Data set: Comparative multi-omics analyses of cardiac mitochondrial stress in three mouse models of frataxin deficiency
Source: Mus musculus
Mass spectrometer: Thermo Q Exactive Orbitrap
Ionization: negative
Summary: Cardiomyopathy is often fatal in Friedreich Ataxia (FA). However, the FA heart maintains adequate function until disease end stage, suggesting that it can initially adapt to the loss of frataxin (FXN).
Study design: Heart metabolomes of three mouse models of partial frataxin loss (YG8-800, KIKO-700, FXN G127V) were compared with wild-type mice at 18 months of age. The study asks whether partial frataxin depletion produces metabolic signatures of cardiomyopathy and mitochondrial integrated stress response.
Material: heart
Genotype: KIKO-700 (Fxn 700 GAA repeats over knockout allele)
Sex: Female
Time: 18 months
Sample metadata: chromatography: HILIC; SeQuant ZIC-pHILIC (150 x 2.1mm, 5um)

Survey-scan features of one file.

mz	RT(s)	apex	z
78.957	664	5.5e4	-
384.030	664	5.2e4	-
128.031	664	4.6e4	-
77.128	664	3.6e4	-
346.015	664	3.5e4	-
232.046	664	2.2e4	-
299.037	666	7.7e4	-
716.102	666	4.2e4	-
78.959	666	2.8e4	-
139.023	666	2.5e4	-
187.072	666	2.0e4	-
86.516	667	1.4e5	-
445.980	667	1.3e5	1
78.958	667	9.5e4	-
420.549	667	4.0e4	-
356.103	667	3.2e4	-
179.997	667	2.1e4	-
633.123	668	1.2e5	1
218.035	668	9.7e4	-
234.098	668	3.1e4	-
141.056	668	3.0e4	-
180.066	668	2.9e4	-
980.185	668	2.3e4	-
341.109	669	6.4e4	-
220.032	669	3.6e4	-
121.040	669	2.9e4	-
144.038	669	2.0e4	-
249.055	670	6.6e4	-
876.184	670	6.5e4	-
332.045	670	5.3e4	-
138.031	670	4.9e4	-
401.130	670	3.8e4	-
504.044	670	2.6e4	-
148.040	670	2.5e4	-
145.087	670	2.1e4	-
228.064	672	3.8e4	-
205.035	672	2.9e4	-
233.030	672	2.5e4	-
96.020	672	2.3e4	-
191.035	672	1.9e4	-
135.056	672	1.8e4	-
429.049	672	1.4e4	-
377.113	673	1.3e5	-
284.268	673	2.1e4	-
121.004	673	2.0e4	-
113.026	673	1.5e4	-
249.061	673	1.3e4	-
135.031	674	6.0e4	-
72.574	674	5.7e4	-
190.014	674	4.5e4	-
101.061	674	4.4e4	-
101.035	674	4.1e4	-
836.204	674	3.6e4	-
121.040	674	2.8e4	-
72.573	674	2.2e4	-
122.985	674	2.1e4	-
97.029	674	1.6e4	-
671.156	675	6.9e4	-
593.144	675	6.6e4	-
285.022	675	3.4e4	-
297.022	675	2.6e4	-
181.091	675	2.1e4	-
171.030	675	1.9e4	-
306.062	677	8.3e4	-
489.142	677	4.2e4	-
403.059	677	2.3e4	-
256.236	677	2.2e4	-
253.093	677	1.6e4	-
166.054	677	1.4e4	-
118.051	678	1.3e5	-
498.103	678	5.7e4	-
796.225	678	2.4e4	-
318.076	678	2.1e4	-
109.000	678	2.1e4	-
165.055	678	2.0e4	-
125.900	678	2.0e4	-
145.041	678	1.9e4	-
111.045	678	1.6e4	-
106.005	679	1.0e5	-
272.089	679	9.4e4	-
243.098	679	4.4e4	-
76.521	679	4.1e4	-
203.023	679	3.8e4	-
288.065	679	3.8e4	-
960.221	679	2.8e4	-
982.202	679	2.8e4	-
157.025	679	2.0e4	-
109.008	679	1.8e4	-
136.015	679	1.7e4	-
635.142	680	1.2e5	-
675.120	680	1.0e5	-
356.059	680	8.1e4	-
138.031	680	5.3e4	-
631.176	680	5.1e4	-
406.001	680	4.3e4	-
218.006	680	3.3e4	-
196.061	680	2.2e4	-
149.010	680	1.4e4	-
321.087	681	4.3e4	-
143.046	681	3.4e4	-
208.061	681	2.3e4	-
191.046	681	1.9e4	-
119.025	681	1.9e4	-
163.051	681	1.8e4	-
113.989	681	1.6e4	-
236.077	681	1.3e4	-
118.030	681	1.3e4	-
404.054	683	2.9e4	-
125.044	683	2.0e4	-
697.101	683	2.0e4	-
503.112	684	4.8e4	-
657.123	684	3.8e4	-
174.017	684	3.6e4	-
507.121	684	3.2e4	-
116.934	684	3.2e4	-
636.145	684	3.2e4	-
171.139	684	2.7e4	-
185.045	684	1.9e4	-
216.087	684	1.9e4	-
115.023	684	1.7e4	-
96.020	684	1.6e4	-
515.090	685	1.3e5	-
475.111	685	7.7e4	-
268.086	685	5.9e4	-
488.161	685	4.7e4	-
491.076	685	3.1e4	-
334.071	685	3.0e4	-
329.112	685	2.8e4	-
227.201	685	2.4e4	-
131.054	685	2.3e4	-
89.002	685	2.1e4	-
156.001	685	1.7e4	-
497.094	686	6.4e4	-
143.108	686	5.2e4	-
413.080	686	5.0e4	-
94.980	686	4.0e4	-
423.029	686	3.1e4	-
253.057	686	2.2e4	-
130.998	686	2.2e4	-
388.099	686	2.1e4	-
119.030	686	1.9e4	-
154.993	686	1.8e4	-
493.109	688	1.3e5	-
110.008	688	1.0e5	-
87.045	688	4.6e4	-
204.004	688	3.7e4	-
125.900	688	3.1e4	-
231.023	688	3.0e4	-
190.035	688	2.1e4	-
293.099	689	1.2e5	-
128.040	689	7.1e4	-
128.040	689	5.5e4	-
145.805	689	4.5e4	-
173.045	689	3.3e4	-
170.057	689	1.7e4	-
183.970	690	9.5e4	-
317.057	690	6.7e4	-
244.014	690	6.7e4	-
228.036	690	3.8e4	-
331.055	690	3.8e4	-
335.065	690	3.8e4	-
267.065	690	3.0e4	-
247.093	690	3.0e4	-
144.006	690	2.9e4	-
211.001	690	2.6e4	-
204.030	690	2.5e4	-
232.082	690	2.5e4	-
215.960	690	2.1e4	-
113.989	690	2.0e4	-
111.028	690	2.0e4	-
244.022	691	1.0e5	-
146.055	691	1.0e5	-
304.078	691	6.4e4	-
193.035	691	6.0e4	-
201.981	691	5.3e4	-
293.042	691	4.6e4	-
266.005	691	4.5e4	-
337.050	691	4.3e4	-
455.095	691	4.2e4	-
353.027	691	3.7e4	-
478.099	691	3.1e4	-
506.098	691	3.1e4	-
537.072	691	2.9e4	-
357.134	691	2.9e4	-
169.087	691	2.8e4	-
516.093	691	2.5e4	-
145.618	691	1.9e4	-
245.971	692	1.4e5	-
146.091	692	1.4e5	-
166.018	692	1.1e5	-
308.098	692	1.0e5	-
135.050	692	8.3e4	-
152.002	692	6.1e4	-
359.044	692	5.1e4	-
146.289	692	3.9e4	-
185.057	692	3.6e4	-
484.116	692	3.3e4	-
280.103	692	2.8e4	-
203.067	692	2.7e4	-
343.091	692	2.3e4	-
317.065	692	1.7e4	-
146.001	694	9.4e4	-
416.141	694	4.7e4	-
163.015	694	4.0e4	-
129.032	694	3.4e4	-
155.010	694	2.5e4	-
117.075	694	2.4e4	-
171.030	694	2.1e4	-
302.055	695	4.6e4	-
146.066	695	4.2e4	-
129.092	695	3.5e4	-
180.030	695	3.4e4	-
172.061	695	2.9e4	-
557.079	695	2.8e4	-
704.109	695	2.7e4	-
104.043	695	2.2e4	-
156.001	695	2.2e4	-
256.236	695	1.8e4	-
197.045	695	1.7e4	-
252.055	696	1.3e5	-
160.061	696	1.1e5	-
634.152	696	9.5e4	1
788.088	696	6.7e4	1
128.030	696	5.7e4	-
169.098	696	2.6e4	-
138.982	696	2.5e4	-
323.047	697	7.1e4	-
626.603	697	3.7e4	-
294.083	697	3.5e4	-
128.074	697	3.1e4	-
337.078	697	2.8e4	-
118.041	697	2.7e4	-
172.098	697	2.5e4	-
171.041	697	2.1e4	-
181.025	697	2.1e4	-
487.099	699	1.1e5	1
169.050	699	2.3e4	-
119.039	699	2.3e4	-
112.988	699	2.0e4	-
124.004	700	1.4e5	-
132.023	700	9.7e4	-
124.051	700	3.8e4	-
162.031	700	3.7e4	-
456.085	700	3.7e4	-
139.040	700	3.0e4	-
72.009	700	2.9e4	-
523.076	700	2.2e4	-
137.966	700	2.1e4	-
384.051	700	2.0e4	-
136.991	700	1.5e4	-
267.072	701	1.2e5	-
251.052	701	1.0e5	-
479.093	701	7.3e4	-
501.075	701	6.8e4	-
230.007	701	4.1e4	-
461.096	701	1.9e4	-
219.070	701	1.9e4	-
115.921	702	9.2e4	-
642.119	702	6.7e4	-
661.127	702	5.3e4	-
402.125	702	4.1e4	-
303.023	702	3.9e4	-
121.041	702	2.9e4	-
190.026	702	2.7e4	-
314.065	702	2.2e4	-
191.035	702	2.1e4	-
259.057	702	1.7e4	-
110.985	704	6.0e4	-
131.823	704	3.8e4	-
169.062	704	3.5e4	-
132.239	704	3.3e4	-
148.015	704	2.5e4	-
420.074	704	2.4e4	-
269.088	704	2.4e4	-
163.061	704	2.2e4	-
436.052	705	9.1e4	-
265.067	705	7.6e4	-
464.051	705	4.6e4	-
279.026	705	4.0e4	-
151.998	705	3.0e4	-
343.117	705	2.9e4	-
172.098	705	2.7e4	-
168.066	705	2.2e4	-
327.114	705	1.8e4	-
231.955	706	1.2e5	-
132.038	706	9.8e4	-
154.012	706	8.7e4	-
143.976	706	8.0e4	-
289.026	706	6.8e4	-
150.991	706	5.5e4	-
309.019	706	3.6e4	-
146.013	706	3.2e4	-
131.991	707	1.1e5	-
231.062	707	1.1e5	-
121.999	707	1.0e5	-
123.902	707	6.5e4	-
112.015	707	5.0e4	-
132.013	707	4.8e4	-
274.104	707	3.9e4	-
656.094	707	2.6e4	-
444.045	707	2.5e4	-
278.051	707	2.3e4	-
153.067	707	2.2e4	-
128.072	707	2.1e4	-
247.971	707	2.0e4	-
175.051	707	2.0e4	-
458.033	709	4.3e4	-
468.129	709	2.9e4	-
402.068	709	2.6e4	-
114.002	709	1.8e4	-
187.072	709	1.6e4	-
251.989	710	5.3e4	-
331.013	710	4.7e4	-
214.021	710	4.0e4	-
380.086	710	3.8e4	-
303.014	710	2.8e4	-
407.008	710	2.5e4	-
137.940	710	1.9e4	-
89.002	710	1.9e4	-
483.077	710	1.7e4	-
85.004	710	1.3e4	-
309.031	711	1.1e5	-
132.071	711	7.8e4	-
229.998	711	6.4e4	-
261.072	711	4.9e4	-
230.022	711	4.9e4	-
217.007	711	4.8e4	-
162.041	711	3.1e4	-
324.996	711	2.9e4	-
111.045	711	2.1e4	-
135.056	711	1.6e4	-
197.045	711	1.6e4	-
169.025	711	1.6e4	-
308.098	712	1.1e5	-
236.015	712	6.9e4	-
278.981	712	4.5e4	-
189.989	712	4.3e4	-
150.001	712	3.9e4	-
136.891	712	3.3e4	-
149.988	712	2.9e4	-
168.005	712	2.3e4	-
160.040	712	2.2e4	-
159.102	712	2.1e4	-
137.003	712	2.0e4	-
128.073	712	2.0e4	-
239.140	712	2.0e4	-
185.118	712	1.9e4	-
180.041	712	1.8e4	-
179.047	712	1.7e4	-
132.982	712	1.6e4	-
127.999	714	9.5e4	-
225.061	714	8.4e4	-
99.006	714	8.3e4	-
242.052	714	4.5e4	-
202.026	714	3.7e4	-
116.972	714	3.1e4	-
540.052	714	2.5e4	-
243.062	714	2.3e4	-
379.068	714	2.2e4	-
114.030	714	1.5e4	-
194.906	715	1.1e5	-
326.025	715	1.1e5	-
116.928	715	8.6e4	-
324.087	715	4.9e4	-
99.045	715	3.4e4	-
188.035	715	2.4e4	-
223.020	715	2.2e4	-
203.067	715	2.1e4	-
128.042	715	2.1e4	-
166.054	715	1.9e4	-
152.071	715	1.8e4	-
212.962	716	6.7e4	-
560.080	716	6.0e4	-
357.104	716	5.0e4	-
480.112	716	4.6e4	-
128.018	716	1.6e4	-
351.069	717	7.6e4	-
478.090	717	7.3e4	-
281.044	717	3.9e4	-
335.012	717	3.4e4	-
296.021	717	2.7e4	-
386.984	717	2.3e4	-
318.059	717	2.2e4	-
221.024	719	1.3e5	-
384.976	719	5.5e4	-
558.997	719	5.1e4	-
157.014	719	4.9e4	-
260.088	719	4.1e4	-
468.032	719	3.5e4	-
472.062	719	3.4e4	-
486.043	719	2.9e4	-
348.909	719	2.8e4	-
169.050	719	2.7e4	-
228.965	719	2.6e4	-
150.042	719	2.4e4	-
731.010	719	2.3e4	-
267.990	719	2.2e4	-
120.035	719	2.1e4	-
163.061	719	2.1e4	-
125.900	719	1.9e4	-
